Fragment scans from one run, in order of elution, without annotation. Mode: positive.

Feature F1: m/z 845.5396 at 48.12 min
mz = [586.6139, 522.5948, 628.4585, 647.5741, 264.2054, 221.9947, 661.6456, 828.7474, 503.5037, 684.7496, 521.7068, 265.3154, 745.6145, 520.7274, 506.5454, 759.5264, 787.5652, 270.2882]
intensity = [999, 942, 864, 812, 786, 743, 651, 631, 450, 421, 377, 344, 318, 290, 274, 192, 191, 179]

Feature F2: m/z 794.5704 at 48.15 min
mz = [776.5267, 184.0344, 735.8086, 410.2101, 635.6581, 464.1855, 576.5942, 437.4379, 734.6213, 611.4474, 439.0169, 580.4464, 602.3442, 748.4377, 777.1628, 703.8673, 751.9163, 591.6801]
intensity = [999, 912, 407, 354, 344, 336, 284, 228, 215, 188, 186, 175, 163, 156, 115, 104, 87, 84]

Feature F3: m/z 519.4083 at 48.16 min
mz = [501.4175, 510.4938, 265.2944, 504.3546, 413.3434, 478.0348, 461.3258, 447.4928, 459.5509, 502.3163, 475.1628, 271.1611, 293.1362, 133.1537, 235.2549, 483.3547, 425.1787, 433.2073]
intensity = [999, 578, 569, 540, 259, 247, 245, 212, 188, 186, 176, 137, 135, 131, 123, 120, 116, 115]

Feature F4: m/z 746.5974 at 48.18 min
mz = [184.0882, 185.0133, 729.5450, 408.3451, 573.4077, 548.3635, 650.3804, 659.9738, 600.6888, 356.9470, 689.5792, 735.6337, 648.5408, 391.4653, 479.4860, 508.3713, 697.5332, 671.2708]
intensity = [999, 108, 95, 56, 47, 37, 37, 27, 26, 19, 19, 18, 17, 16, 14, 13, 11, 10]

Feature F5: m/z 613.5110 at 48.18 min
mz = [327.2848, 95.0844, 613.5063, 119.0839, 109.0998, 203.1763, 133.0993, 91.0531, 105.0685, 93.0686, 107.0841, 123.1150, 97.0998, 147.1148, 121.0996, 131.0839, 117.0683, 381.2940]
intensity = [999, 369, 348, 301, 244, 202, 200, 199, 192, 149, 124, 119, 111, 105, 102, 100, 91, 77]

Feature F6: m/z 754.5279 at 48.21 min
mz = [184.0601, 185.0874, 727.6709, 509.5111, 736.8376, 495.3279, 664.7128, 572.6085, 516.4230, 685.5265, 695.8785, 746.2573, 451.9538, 577.5214]
intensity = [999, 152, 81, 80, 57, 57, 55, 45, 35, 34, 30, 29, 25, 18]

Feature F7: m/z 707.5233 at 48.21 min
mz = [184.0708, 185.0744, 186.0750, 707.5168, 187.0783, 124.9983]
intensity = [999, 321, 230, 35, 33, 13]

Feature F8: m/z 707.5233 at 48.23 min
mz = [184.0075, 185.0104, 186.0738, 689.6348, 187.0659, 483.5111, 626.1535, 451.3165, 649.5117, 690.6577, 631.4828]
intensity = [999, 329, 306, 46, 43, 34, 16, 16, 16, 15, 12]

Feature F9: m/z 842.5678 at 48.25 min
mz = [824.7599, 518.3542, 183.9971, 782.6511, 798.7041, 744.8329, 784.1823, 816.3787, 768.3009, 506.5014, 601.3793, 755.6820, 555.6266, 560.6288, 675.5038, 562.9150, 580.4215, 723.4736]
intensity = [999, 445, 383, 342, 302, 293, 251, 225, 225, 220, 211, 209, 207, 201, 182, 164, 152, 151]

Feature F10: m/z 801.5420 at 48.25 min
mz = [184.0500, 783.5154, 742.5453, 463.5665, 460.3609, 741.6741, 784.4708, 753.6738, 599.6833, 712.8538, 461.4068, 219.1819, 618.3655, 362.4434, 462.4115, 185.1619, 602.5620, 475.1975]
intensity = [999, 954, 562, 430, 398, 378, 374, 362, 341, 315, 301, 294, 279, 207, 179, 172, 161, 157]

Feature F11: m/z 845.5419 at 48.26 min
mz = [585.5757, 521.6912, 503.5975, 559.4018, 264.2292, 265.2309, 660.6973, 827.7526, 520.5314, 601.6130, 504.7627, 269.2783, 683.6472, 603.5938, 587.5129, 502.6124, 602.5712, 507.1593]
intensity = [999, 224, 173, 102, 100, 96, 96, 87, 78, 59, 40, 38, 32, 31, 29, 29, 25, 23]

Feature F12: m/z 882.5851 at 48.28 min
mz = [865.7383, 864.5386, 822.4965, 184.0983, 625.5471, 739.6553, 298.9894, 664.4624, 544.1865, 258.1210, 565.4991, 591.4499, 781.7870, 823.6444, 445.9412, 660.4421, 343.3362, 313.2483]
intensity = [999, 967, 933, 891, 824, 672, 624, 530, 484, 456, 403, 346, 306, 306, 291, 282, 281, 278]

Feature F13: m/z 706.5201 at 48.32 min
mz = [184.0036, 185.0776, 186.0628, 482.4587, 688.6891]
intensity = [999, 286, 104, 20, 13]

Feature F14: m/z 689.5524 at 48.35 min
mz = [265.2133, 183.9094, 673.2028, 170.0726, 671.6118, 645.4381, 472.3310, 153.0917, 388.2772, 342.2303, 327.3469, 559.1990]
intensity = [999, 447, 347, 290, 271, 255, 237, 226, 203, 193, 93, 72]

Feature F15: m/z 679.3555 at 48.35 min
mz = [184.1285, 661.6395, 578.4456, 632.8509, 623.6082, 620.6006, 484.5133, 656.2747]
intensity = [999, 429, 188, 126, 123, 104, 99, 81]

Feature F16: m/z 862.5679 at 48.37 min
mz = [184.0710, 237.9843, 185.0738, 339.2843, 663.4421, 575.8658, 541.1417, 136.9261, 429.3893, 477.5642, 94.0660, 299.0735]
intensity = [999, 331, 109, 106, 105, 81, 78, 65, 64, 61, 58, 52]

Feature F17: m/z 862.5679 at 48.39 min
mz = [844.6810, 761.5034, 238.0311, 339.2861, 520.7507, 520.1021, 663.5715, 538.5720, 775.3804, 803.4073, 802.0729, 558.1102, 583.4988, 788.9261, 522.2815, 591.5688, 641.8198, 661.4942]
intensity = [999, 326, 156, 152, 135, 117, 108, 103, 79, 55, 53, 53, 48, 48, 42, 39, 37, 34]

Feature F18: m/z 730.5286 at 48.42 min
mz = [184.0208, 672.4723, 512.4575, 185.0866, 670.4529, 601.7650, 712.0612, 713.9108, 712.9255, 695.5234, 513.2528, 494.3444, 553.9178, 725.1125, 671.6143, 686.6121, 179.1157, 673.1898]
intensity = [999, 50, 45, 41, 40, 38, 34, 27, 23, 22, 20, 19, 18, 17, 15, 14, 14, 13]

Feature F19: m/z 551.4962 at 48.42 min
mz = [551.4956, 95.0844, 109.0998, 239.2336, 123.1153, 97.1000, 137.1306, 439.1972, 221.2237, 111.1153, 151.1462, 165.1617, 125.1309, 383.1417, 495.2625, 179.1779, 202.9950, 99.0792]
intensity = [999, 422, 332, 231, 187, 150, 87, 77, 51, 49, 39, 30, 27, 18, 16, 12, 9, 8]

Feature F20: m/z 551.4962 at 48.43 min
mz = [239.2460, 495.3646, 533.4473, 221.2316, 151.1499, 165.1574, 439.2206, 257.2047, 179.1508, 534.3518, 494.3286, 139.1574, 493.2835, 413.3525, 215.9403, 325.3174, 455.0176]
intensity = [999, 321, 175, 139, 113, 77, 70, 66, 64, 61, 55, 53, 52, 51, 40, 38, 37]

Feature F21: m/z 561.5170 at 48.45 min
mz = [543.3564, 281.2795, 263.2740, 225.1267, 321.2131, 544.2947, 319.2485, 501.2545, 491.5921, 289.2425, 169.1272, 350.2917, 515.3849, 461.2611, 324.1301, 519.4160, 307.3401, 503.4764]
intensity = [999, 625, 344, 315, 255, 240, 205, 135, 134, 131, 131, 102, 97, 97, 96, 95, 70, 70]

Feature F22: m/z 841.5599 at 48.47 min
mz = [767.3370, 823.4816, 656.6100, 824.5255, 785.3977, 485.1826, 585.8047, 484.2332, 765.5497, 530.2101, 377.2055, 743.6008, 184.0008, 681.5403, 721.5564, 752.6484, 208.0667, 710.6088]
intensity = [999, 825, 199, 189, 173, 165, 136, 130, 128, 122, 120, 120, 115, 109, 103, 102, 99, 97]

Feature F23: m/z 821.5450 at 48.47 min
mz = [184.0705, 339.2844, 185.0746, 340.2881, 483.2372, 723.5117, 434.5155, 210.1108, 491.8708, 812.8112, 220.1267, 115.1563, 430.7242, 588.7200, 110.0395, 310.7296, 229.2441, 107.8708]
intensity = [999, 112, 80, 59, 54, 39, 34, 32, 31, 29, 29, 28, 28, 28, 26, 25, 24, 24]

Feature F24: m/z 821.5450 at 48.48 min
mz = [464.2227, 465.1805, 463.1919, 483.2639, 765.4404, 789.6014, 761.5946, 638.4984, 803.6276, 723.4840, 636.5013, 459.2760, 183.9838, 785.5670, 339.3559, 565.5264, 477.3581, 763.4542]
intensity = [999, 627, 536, 445, 361, 273, 267, 221, 195, 179, 178, 164, 145, 133, 132, 114, 114, 108]

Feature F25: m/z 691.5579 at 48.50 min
mz = [184.0707, 185.0742, 186.0750, 124.9981]
intensity = [999, 274, 118, 14]

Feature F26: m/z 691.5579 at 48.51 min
mz = [184.0926, 650.4420, 593.4174, 560.4811, 673.3801, 674.3965, 403.1234, 385.2984, 500.7533, 266.3208, 577.5718, 350.3011, 663.8154, 525.4857, 564.3644, 409.3441, 465.5139]
intensity = [999, 88, 85, 76, 74, 67, 55, 49, 43, 42, 41, 33, 27, 24, 22, 20, 10]

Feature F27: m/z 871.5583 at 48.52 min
mz = [184.0705, 283.0146, 611.5345, 589.5079, 185.0739, 367.3143, 261.0366, 120.9646, 313.2487, 855.3179, 505.2269, 134.1489, 346.7779, 671.8876, 416.1872, 672.0754, 725.8959, 465.1980]
intensity = [999, 841, 357, 123, 103, 79, 67, 58, 50, 49, 47, 46, 46, 45, 44, 42, 40, 37]

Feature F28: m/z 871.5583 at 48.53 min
mz = [611.6005, 853.7075, 505.3592, 283.1065, 589.5797, 487.4579, 585.4089, 773.6992, 629.9889, 709.5115, 727.4440, 627.5547, 573.3383, 369.3086, 407.1487, 493.3113, 533.1611, 852.7491]
intensity = [999, 185, 184, 129, 96, 83, 59, 46, 46, 41, 41, 40, 37, 35, 35, 32, 27, 25]

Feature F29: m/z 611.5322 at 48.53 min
mz = [97.1001, 111.1156, 95.0844, 356.0661, 109.1000, 355.0654, 121.0995, 125.1309, 91.0532, 93.0689, 287.2323, 285.0061, 107.0842, 119.0843, 123.1157, 135.1148, 133.0995, 105.0684]
intensity = [999, 498, 307, 214, 167, 146, 129, 110, 103, 98, 88, 88, 88, 87, 85, 83, 82, 72]

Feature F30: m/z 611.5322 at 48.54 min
mz = [269.1790, 307.3607, 203.1553, 287.2682, 205.1937, 227.2507, 379.3619, 281.2688, 241.1925, 447.4532, 171.1866, 137.0724, 343.1629, 345.1055, 271.2548, 225.2321, 594.7703, 407.4355]
intensity = [999, 584, 296, 258, 186, 159, 153, 145, 118, 107, 95, 92, 86, 83, 78, 77, 68, 68]

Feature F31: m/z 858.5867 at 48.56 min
mz = [184.0312, 258.0937, 849.7849, 799.7791, 840.8042, 651.6300, 841.5181, 799.1561, 673.6124, 757.5181, 503.2426, 715.5674, 184.9191, 601.5406, 655.3651, 760.6979, 282.9915, 262.0868]
intensity = [999, 355, 248, 239, 229, 199, 197, 196, 188, 183, 180, 158, 152, 141, 79, 74, 72, 69]

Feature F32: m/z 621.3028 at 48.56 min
mz = [433.1479, 223.0485, 621.3004, 279.1106, 271.2018, 565.2389, 215.1398, 147.1147, 453.1165, 244.9938, 509.1774, 297.1206, 377.0858, 159.0782, 241.0591, 321.0244, 335.1719, 213.1607]
intensity = [999, 926, 842, 727, 538, 494, 368, 353, 329, 293, 280, 274, 220, 199, 193, 138, 132, 121]

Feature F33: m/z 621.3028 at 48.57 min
mz = [621.3011, 565.2338, 509.1742, 433.2377, 271.2190, 335.1925, 279.2017, 241.1958, 215.0772, 453.1788, 321.1295, 566.2406, 377.2080, 223.0107, 351.2685, 243.1799, 509.8783, 159.1142]
intensity = [999, 692, 331, 240, 119, 84, 78, 74, 59, 38, 31, 31, 30, 24, 22, 22, 22, 18]

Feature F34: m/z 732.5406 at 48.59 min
mz = [184.0122, 185.0411, 714.6580, 610.3647, 186.1186, 325.2491, 690.0660, 430.3000, 713.5311, 675.4623, 671.7843, 692.5632, 496.5283, 512.8591, 534.3770, 505.4979, 604.4587, 514.5032]
intensity = [999, 98, 59, 47, 45, 39, 38, 36, 35, 32, 28, 24, 23, 23, 19, 18, 15, 15]

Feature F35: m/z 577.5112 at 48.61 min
mz = [577.5102, 95.0843, 109.0997, 97.0999, 265.2487, 123.1152, 121.0995, 239.2332, 135.1148, 111.1154, 137.1305, 149.1303, 247.2386, 151.1460, 165.1615, 107.0842, 93.0686, 163.1459]
intensity = [999, 554, 386, 222, 189, 179, 145, 138, 134, 92, 77, 75, 70, 61, 51, 46, 37, 36]

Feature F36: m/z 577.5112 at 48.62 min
mz = [265.1814, 239.1732, 321.2288, 503.4993, 247.1690, 137.0582, 165.1498, 151.1154, 149.0410, 559.4641, 221.2670, 303.2686, 134.9666, 123.1218, 560.4519, 163.0403, 521.6185, 177.1182]
intensity = [999, 469, 426, 226, 226, 83, 80, 80, 78, 75, 72, 56, 55, 45, 44, 42, 40, 36]

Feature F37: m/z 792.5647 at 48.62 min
mz = [733.5128, 609.5016, 184.1032, 774.7888, 634.5023, 756.9226, 310.3049, 608.1023, 694.6678, 586.0386, 550.4849, 705.7952, 424.2780, 610.4331, 762.8627, 485.0357, 385.2033, 403.4863]
intensity = [999, 722, 608, 220, 149, 125, 110, 107, 102, 82, 78, 70, 64, 53, 53, 52, 51, 46]

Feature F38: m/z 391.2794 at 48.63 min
mz = [373.3823, 307.3372, 137.1151, 374.1166, 325.2775, 197.1035]
intensity = [999, 649, 370, 334, 299, 200]

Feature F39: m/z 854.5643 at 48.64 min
mz = [836.6881, 767.4667, 184.0536, 837.5658, 795.7505, 794.8826, 756.8143, 591.6485, 671.3889, 521.5905, 687.6602, 500.3673, 297.1865, 265.9965, 812.6836, 567.6842, 299.2602, 636.6237]
intensity = [999, 804, 681, 530, 476, 334, 120, 98, 98, 97, 92, 83, 75, 72, 71, 71, 69, 64]

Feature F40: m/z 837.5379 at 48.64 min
mz = [184.0709, 146.9793, 185.0743, 652.5339, 569.4408, 747.2213, 207.0198, 582.7748, 256.0779, 119.9360, 670.2886, 257.2794, 165.0189, 107.0324, 500.9421, 315.9825, 780.1874, 348.3379]
intensity = [999, 114, 111, 75, 57, 51, 49, 49, 48, 48, 48, 45, 45, 44, 42, 41, 41, 41]

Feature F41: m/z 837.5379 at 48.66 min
mz = [819.6475, 652.5818, 778.6039, 752.6279, 499.2809, 777.6653, 651.6473, 401.2323, 184.0053, 763.5554, 781.2931, 653.4766, 631.0509, 537.4730, 637.2213, 312.2094, 458.2671, 710.3613]
intensity = [999, 702, 395, 367, 123, 121, 95, 93, 84, 71, 65, 43, 42, 41, 40, 38, 37, 37]

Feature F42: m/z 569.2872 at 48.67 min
mz = [457.1630, 401.1014, 513.2249, 345.0392]
intensity = [999, 185, 146, 12]

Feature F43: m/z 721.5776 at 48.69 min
mz = [184.1187, 705.5730, 704.7944, 713.3861, 644.7058, 666.6144, 509.8600, 680.7794, 457.3600, 633.0515, 559.3616, 529.5995, 438.3509, 185.1729, 397.3343, 536.3549, 186.0129, 662.1187]
intensity = [999, 515, 268, 184, 104, 88, 84, 83, 76, 72, 71, 71, 65, 62, 59, 50, 49, 48]

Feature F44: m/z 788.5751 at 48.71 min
mz = [184.0227, 582.0662, 770.7700, 729.7091, 603.5966, 522.4283, 583.1179, 771.4958, 647.3805, 185.0909, 745.5259, 728.9500, 520.4438, 690.6592, 752.5635, 691.6993, 756.3175, 166.0956]
intensity = [999, 786, 310, 220, 199, 178, 77, 68, 59, 59, 55, 50, 39, 38, 33, 32, 29, 29]

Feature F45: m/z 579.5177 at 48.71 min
mz = [579.5173, 95.0844, 109.0998, 97.1000, 123.1152, 96.0877, 110.1031, 121.0996, 135.1150, 266.2524, 265.2490, 111.1155, 239.2336, 240.2369, 98.1033, 137.1304, 124.1187, 149.1304]
intensity = [999, 781, 548, 349, 255, 254, 210, 200, 193, 190, 178, 149, 135, 131, 101, 101, 95, 90]

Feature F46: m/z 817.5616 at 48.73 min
mz = [184.0706, 219.1712, 185.0742, 124.9981, 163.1104, 104.1048, 186.0749, 634.4026, 411.2191, 543.4081, 221.8438, 783.7085, 301.3670, 146.1555, 680.2016, 559.3475, 92.8771, 214.2418]
intensity = [999, 163, 121, 44, 17, 17, 16, 15, 14, 12, 12, 12, 11, 11, 11, 11, 11, 10]

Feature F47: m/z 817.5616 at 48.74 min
mz = [799.5214, 800.8101, 184.0429, 634.5143, 688.4369, 757.7861, 576.5387, 743.4210, 307.1587, 787.6871, 760.0410, 470.2672, 758.7024, 495.3086, 744.2661, 780.6785, 467.3513, 516.0649]
intensity = [999, 514, 475, 414, 317, 278, 271, 255, 182, 169, 162, 156, 151, 148, 137, 124, 122, 121]

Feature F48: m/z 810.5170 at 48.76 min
mz = [625.7324, 792.6614, 751.6339, 184.0427, 793.6533, 712.7703, 752.5681, 339.3490, 264.1724, 749.6837, 208.1294, 723.7316, 556.4397, 780.2081, 361.2733, 385.2657, 722.7854, 473.3565]
intensity = [999, 988, 702, 445, 310, 296, 242, 205, 184, 169, 158, 107, 93, 80, 78, 77, 74, 73]

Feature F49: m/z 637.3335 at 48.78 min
mz = [637.3324, 431.1688, 367.1984, 311.1364, 375.1071, 337.1880, 281.1264, 385.2088, 255.0746, 353.1829, 297.1213, 293.1258, 315.1315, 417.1527, 243.0147, 225.0640, 581.2198, 184.0704]
intensity = [999, 346, 148, 97, 58, 53, 48, 39, 20, 18, 13, 11, 10, 10, 9, 9, 9, 8]

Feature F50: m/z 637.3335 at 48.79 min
mz = [431.1599, 375.0839, 637.3323, 367.1895, 581.3056, 385.2298, 311.1038, 417.1782, 337.2222, 281.0681, 319.0191, 353.2454, 371.2540, 605.4247, 525.2568, 431.9119, 255.1048, 297.0806]
intensity = [999, 451, 317, 117, 66, 49, 43, 36, 34, 30, 23, 18, 17, 15, 13, 13, 12, 11]

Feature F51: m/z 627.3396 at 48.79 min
mz = [339.2847, 95.0844, 121.0996, 109.0998, 93.0688, 135.1149, 107.0842, 163.1458, 265.2489, 123.1153, 97.0999, 91.0531, 119.0839, 149.1307, 133.0996, 105.0684, 147.1149, 271.2389]
intensity = [999, 808, 649, 603, 505, 497, 407, 323, 291, 263, 249, 243, 228, 219, 195, 174, 160, 160]

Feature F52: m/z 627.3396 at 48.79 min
mz = [339.3220, 345.2956, 271.3376, 371.3755, 265.3165, 313.2927, 163.1448, 289.3573, 341.3658, 191.2255, 205.2017, 203.1317, 175.1619, 321.3255, 189.2051, 135.0951, 323.3735, 161.1745]
intensity = [999, 113, 86, 64, 59, 58, 47, 42, 35, 35, 34, 29, 28, 26, 24, 23, 22, 21]

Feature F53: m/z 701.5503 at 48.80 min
mz = [183.9885, 683.6417, 495.2088, 684.5944, 642.5627, 484.2771, 449.1527, 657.3457, 567.0659]
intensity = [999, 129, 25, 25, 22, 13, 12, 10, 10]

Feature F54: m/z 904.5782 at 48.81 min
mz = [846.6619, 887.7854, 286.9785, 886.7778, 846.0203, 648.2744, 742.6913, 485.1864, 875.5399, 605.5682, 652.1458, 269.0314, 845.0659, 750.2004, 606.4423, 720.3552, 705.6438, 716.6459]
intensity = [999, 538, 270, 235, 124, 109, 101, 93, 83, 80, 79, 75, 65, 60, 59, 57, 56, 55]

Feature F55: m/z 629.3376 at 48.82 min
mz = [339.2895, 340.3231, 345.3465, 346.3975, 371.4101, 265.1824, 610.7378, 341.3316, 554.5109, 291.0304, 148.1317, 337.3575, 239.2306, 338.3846, 201.1183, 190.1882, 266.1942, 242.1014]
intensity = [999, 664, 575, 313, 268, 200, 195, 188, 172, 148, 140, 140, 136, 123, 119, 119, 106, 101]

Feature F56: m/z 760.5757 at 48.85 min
mz = [575.5222, 183.9976, 699.6299, 742.5275, 619.6638, 702.3698, 185.0435, 522.5195, 743.4917, 308.2708, 505.1977, 701.4093, 496.4503, 339.3437, 601.6600, 417.2217, 662.5784, 576.2758]
intensity = [999, 891, 158, 132, 116, 36, 26, 25, 19, 14, 14, 13, 13, 13, 12, 12, 11, 11]

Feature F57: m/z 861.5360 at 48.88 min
mz = [283.0147, 284.0181, 579.5166, 184.0706, 285.0195, 578.5153, 577.5092, 185.0746, 265.0029, 601.4974, 95.0841, 109.0996, 186.0740, 619.5095, 203.0494, 264.2625, 299.3490]
intensity = [999, 329, 248, 193, 185, 61, 46, 31, 27, 20, 18, 17, 14, 13, 11, 11, 11]

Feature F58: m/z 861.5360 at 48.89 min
mz = [282.9189, 579.5460, 601.5604, 283.9405, 284.9648, 577.5970, 599.5609, 578.4865, 600.5069, 699.3022, 842.9751, 843.7421, 519.5632, 618.5952, 619.5721, 802.6584, 587.3485, 597.3242]
intensity = [999, 542, 334, 327, 295, 180, 155, 139, 122, 71, 65, 55, 42, 41, 33, 33, 30, 26]

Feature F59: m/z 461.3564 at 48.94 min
mz = [289.0799, 303.1607, 141.0885, 155.1257, 321.2191, 99.1280, 307.2089, 85.1130, 302.2852, 443.3007, 405.2020, 148.9741, 167.0447, 401.3511, 289.9966, 308.0674, 404.2249, 387.0728]
intensity = [999, 709, 505, 469, 291, 244, 238, 155, 124, 118, 60, 51, 45, 25, 20, 19, 13, 12]

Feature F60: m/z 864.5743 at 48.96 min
mz = [846.6127, 763.7166, 478.4186, 646.4388, 847.8893, 665.8469, 808.6064, 806.8636, 258.0818, 777.6765, 607.6470, 534.3804, 324.3069, 283.2248, 820.4082, 284.1346, 786.8452, 810.9724]
intensity = [999, 402, 367, 334, 297, 294, 253, 235, 228, 216, 210, 207, 196, 161, 143, 142, 136, 136]

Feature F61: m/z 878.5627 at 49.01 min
mz = [819.7354, 878.5591, 860.7131, 184.0487, 298.9194, 679.5739, 861.7262, 818.6584, 833.9805, 820.6465, 695.5919, 859.7338, 602.6014, 508.6193, 542.2515, 843.5168, 834.5833, 823.3167]
intensity = [999, 900, 879, 833, 625, 500, 385, 375, 329, 316, 268, 268, 265, 249, 243, 221, 203, 202]

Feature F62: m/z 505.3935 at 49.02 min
mz = [486.9198, 282.0739, 343.0300, 487.5317, 491.8134, 412.8614, 379.3054, 473.1571, 415.9785, 445.2175, 387.2127, 431.4190, 469.2245, 490.0504, 485.1267, 163.1944, 342.1525]
intensity = [999, 887, 586, 562, 536, 510, 493, 467, 397, 341, 340, 331, 238, 204, 167, 153, 85]

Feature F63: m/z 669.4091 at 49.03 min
mz = [658.4813, 395.2165, 634.4240, 613.3915, 652.3801, 513.4891, 636.5618, 650.7931, 622.4117, 591.3003, 394.1412, 332.7966, 490.9927, 569.1261, 625.3760, 201.0685, 429.4230, 369.0114]
intensity = [999, 699, 676, 572, 513, 499, 371, 332, 311, 288, 268, 241, 220, 191, 187, 169, 168, 164]

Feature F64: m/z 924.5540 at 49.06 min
mz = [664.4435, 706.4557, 906.4529, 665.5930, 730.4921, 577.5994, 663.4992, 880.7744, 745.6488, 784.4702, 361.7220, 907.5850, 202.0397, 863.8507, 489.3127, 915.1957, 888.8291, 490.6764]
intensity = [999, 835, 578, 467, 457, 295, 286, 257, 255, 174, 159, 153, 151, 147, 143, 140, 140, 137]

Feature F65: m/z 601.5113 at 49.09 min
mz = [313.2693, 601.5104, 95.0843, 109.0997, 121.0996, 93.0688, 107.0842, 341.3004, 123.1153, 135.1149, 97.1000, 205.1918, 149.1302, 91.0531, 131.0837, 367.2792, 137.1308, 111.1155]
intensity = [999, 669, 593, 381, 339, 326, 319, 275, 221, 220, 171, 141, 114, 111, 98, 96, 95, 94]

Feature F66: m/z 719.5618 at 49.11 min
mz = [183.9701, 702.5826, 185.0385, 701.5736, 703.4836, 537.6072, 421.2509, 632.7574, 660.6455, 664.4004, 642.6426, 535.6002, 438.2933, 364.3746, 621.4166, 640.6319, 574.7038, 696.8707]
intensity = [999, 185, 96, 75, 33, 27, 22, 19, 18, 17, 17, 16, 16, 13, 12, 12, 11, 11]

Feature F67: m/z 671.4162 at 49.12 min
mz = [612.5884, 653.7480, 184.1039, 660.1268, 591.6348, 488.9680, 625.8059, 620.8001, 655.6067, 654.5899, 643.8396, 629.7493, 375.1678, 280.7483, 553.4048, 398.4006, 397.2969, 615.7007]
intensity = [999, 525, 346, 326, 287, 272, 233, 232, 231, 212, 211, 176, 169, 145, 121, 118, 117, 112]

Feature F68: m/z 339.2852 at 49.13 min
mz = [339.2848, 95.0844, 121.0996, 135.1150, 97.1000, 109.0998, 149.1304, 265.2491, 247.2388, 107.0843, 111.1155, 123.1153, 163.1460, 93.0687, 139.1099, 111.0790, 97.0637, 125.0945]
intensity = [999, 136, 126, 120, 105, 94, 61, 55, 52, 51, 50, 43, 34, 31, 28, 24, 22, 18]

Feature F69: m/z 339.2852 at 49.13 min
mz = [265.2455, 247.2867, 135.0804, 149.1383, 97.0781, 139.0626, 123.1398, 121.0564, 321.2944, 163.1111, 109.0752, 191.2097, 136.9881, 165.1208, 153.0257, 151.1305, 177.0081, 266.2995]
intensity = [999, 620, 296, 225, 169, 136, 132, 132, 119, 103, 86, 76, 73, 68, 66, 62, 59, 56]

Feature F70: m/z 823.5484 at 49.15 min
mz = [184.0706, 339.2844, 365.3001, 459.2419, 485.2572, 120.9644, 185.0746, 387.2812, 222.0108, 337.2686, 457.2243, 361.2658, 194.9987, 487.2694, 186.0756, 134.9157, 577.4250, 197.1668]
intensity = [999, 297, 269, 223, 191, 182, 115, 92, 50, 50, 37, 36, 36, 26, 24, 20, 19, 18]

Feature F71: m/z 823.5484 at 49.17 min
mz = [485.3127, 459.3156, 486.2690, 823.5575, 483.3094, 487.2842, 457.2844, 184.0362, 705.6454, 387.2910, 557.5374, 454.0862, 721.7596, 805.5260, 584.2061, 221.9172, 359.3489, 365.2994]
intensity = [999, 898, 313, 299, 177, 174, 166, 158, 140, 137, 125, 112, 99, 93, 87, 85, 81, 75]

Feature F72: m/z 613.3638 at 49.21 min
mz = [501.2388, 500.2358, 557.3002, 445.1776, 444.1746, 499.2333, 556.2983, 613.3630, 443.1697]
intensity = [999, 474, 237, 104, 88, 58, 48, 21, 16]

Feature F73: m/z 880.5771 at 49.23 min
mz = [286.9869, 821.7303, 862.5488, 820.5453, 184.0307, 625.4543, 428.4041, 415.2036, 810.7402, 738.6104, 693.6459, 360.1468, 835.2566, 427.3825, 401.2759, 836.0085, 556.7081, 710.9481]
intensity = [999, 694, 592, 529, 420, 401, 327, 319, 298, 293, 236, 213, 180, 177, 165, 146, 136, 128]

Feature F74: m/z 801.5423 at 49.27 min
mz = [184.0460, 783.5918, 784.5868, 219.2265, 489.3021, 705.4398, 769.1597, 742.5006, 460.0960, 313.3000, 774.0529, 699.7751, 278.3232, 798.7798, 765.6664, 744.6086, 462.4430, 483.4278]
intensity = [999, 707, 433, 430, 211, 157, 157, 119, 106, 104, 104, 97, 93, 92, 87, 85, 78, 73]

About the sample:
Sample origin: Homo sapiens
Mass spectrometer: LTQ Orbitrap Velos
Study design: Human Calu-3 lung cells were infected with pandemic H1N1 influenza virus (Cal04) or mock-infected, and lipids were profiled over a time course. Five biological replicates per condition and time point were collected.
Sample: treatment: mock infection; extract: MPLEx chloroform/methanol, organic phase (lipids); strain: Calu-3; material: cultured lung cells, lipid extract; method: lipidomics LC-MS/MS, positive mode, C18 column, LTQ Orbitrap Velos; time: 48 h
Dataset: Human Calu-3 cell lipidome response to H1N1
